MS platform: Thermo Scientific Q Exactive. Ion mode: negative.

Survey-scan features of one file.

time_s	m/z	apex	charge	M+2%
1024	283.961	3.5e5	-	-
1024	361.993	2.9e5	-	-
1024	494.995	2.8e5	-	-
1024	469.355	2.5e5	-	-
1024	358.953	2.1e5	-	-
1025	98.975	2.8e5	-	-
1025	344.811	2.4e5	-	-
1025	182.013	1.2e6	-	-
1025	505.472	3.3e5	-	-
1025	304.816	4.8e5	-	-
1025	553.960	3.4e5	-	-
1025	630.959	3.3e5	-	-
1025	468.706	3.2e5	-	-
1025	447.967	3.0e5	-	-
1026	386.780	7.8e5	-	-
1026	103.040	3.4e5	-	-
1026	710.972	2.5e5	-	-
1026	884.953	2.2e5	-	-
1026	75.008	7.0e5	-	-
1026	305.231	4.9e5	-	-
1026	720.950	3.0e5	-	-
1026	726.979	2.7e5	-	-
1026	674.037	2.4e5	-	-
1026	529.985	2.3e5	-	-
1026	542.967	2.3e5	-	-
1026	142.085	2.3e5	-	-
1026	615.955	2.2e5	-	-
1026	681.458	2.2e5	2	-
1026	639.954	4.4e5	-	-
1026	647.972	3.7e5	-	-
1026	365.964	3.5e5	-	-
1026	494.995	3.0e5	-	-
1026	226.028	2.5e5	-	-
1027	658.976	1.2e6	-	-
1027	504.971	8.6e5	-	-
1027	463.969	4.1e5	-	-
1027	83.025	3.2e5	-	-
1027	386.730	3.1e5	-	-
1027	804.463	2.5e5	-	-
1027	845.465	2.4e5	-	-
1027	155.033	2.3e5	-	-
1027	606.942	2.2e5	-	-
1027	616.987	4.5e5	-	-
1027	860.937	3.5e5	-	-
1027	99.038	3.3e5	-	-
1027	611.973	2.7e5	-	-
1027	140.888	9.3e5	-	-
1027	305.227	6.4e5	-	-
1027	73.029	4.2e5	-	-
1027	387.318	3.8e5	-	-
1027	513.488	3.3e5	2	-
1028	209.004	9.4e5	-	-
1028	802.953	3.2e5	-	-
1028	592.976	3.0e5	-	-
1028	553.988	1.3e6	-	-
1028	914.985	5.7e5	-	-
1028	389.006	4.7e5	-	-
1028	295.089	3.0e5	-	-
1028	580.997	2.6e5	-	-
1028	715.539	2.5e5	-	-
1028	557.953	2.5e5	-	-
1028	520.973	2.4e5	-	-
1028	480.968	2.3e5	-	-
1028	674.977	2.2e5	-	-
1028	551.975	2.1e5	-	-
1028	586.974	1.6e6	-	-
1028	680.958	1.4e6	-	-
1028	493.995	1.1e6	-	-
1028	144.024	5.5e5	-	-
1028	521.970	4.9e5	-	-
1028	763.962	3.6e5	-	-
1028	570.987	3.5e5	-	-
1028	509.987	2.7e5	-	-
1028	444.985	2.7e5	-	-
1028	770.946	2.6e5	-	-
1028	815.943	2.5e5	-	-
1028	488.984	2.5e5	-	-
1028	614.986	1.4e6	-	-
1028	222.892	8.1e5	-	-
1028	304.817	6.7e5	-	-
1028	587.475	4.7e5	-	-
1028	796.959	4.3e5	-	-
1028	386.732	3.6e5	-	-
1029	674.037	3.7e5	-	-
1029	602.976	3.4e5	-	-
1029	729.976	2.6e5	-	-
1029	82.003	5.7e5	-	-
1029	721.958	5.0e5	-	-
1029	644.974	3.9e5	-	-
1029	390.001	3.7e5	-	-
1029	167.065	3.1e5	-	-
1029	669.973	3.0e5	-	-
1029	223.149	8.1e5	-	-
1029	305.228	6.6e5	-	-
1029	156.998	6.3e5	-	-
1029	904.983	3.8e5	-	-
1029	387.318	3.7e5	-	-
1029	927.966	3.1e5	-	-
1029	779.962	2.0e5	-	-
1030	603.973	5.0e5	-	-
